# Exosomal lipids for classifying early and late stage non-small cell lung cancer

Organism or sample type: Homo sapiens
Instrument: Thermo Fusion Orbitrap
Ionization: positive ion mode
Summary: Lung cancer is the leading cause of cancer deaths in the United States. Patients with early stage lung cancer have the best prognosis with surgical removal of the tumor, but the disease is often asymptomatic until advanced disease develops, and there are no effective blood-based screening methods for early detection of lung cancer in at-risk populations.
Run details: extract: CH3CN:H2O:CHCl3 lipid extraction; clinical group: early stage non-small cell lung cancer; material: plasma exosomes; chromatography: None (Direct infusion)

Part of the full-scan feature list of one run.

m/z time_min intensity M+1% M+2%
333.204 9.00 5.0e4 - -
424.897 9.18 5.0e4 - -
709.136 9.18 4.0e4 - -
902.817 9.54 3.8e5 - -
431.917 9.54 4.4e4 - -
906.826 9.54 4.0e4 - -
824.770 9.63 8.0e4 - -
703.867 9.63 4.0e4 - -
786.601 9.72 6.1e5 - -
441.298 9.72 6.3e4 - -
228.232 9.72 5.1e4 - -
536.416 9.72 5.0e4 - -
309.279 9.72 4.8e4 - -
733.557 9.72 4.7e4 - -
255.123 9.72 4.0e4 - -
708.820 9.81 4.0e4 - -
824.769 9.99 6.7e4 - -
274.274 9.99 3.9e4 - -
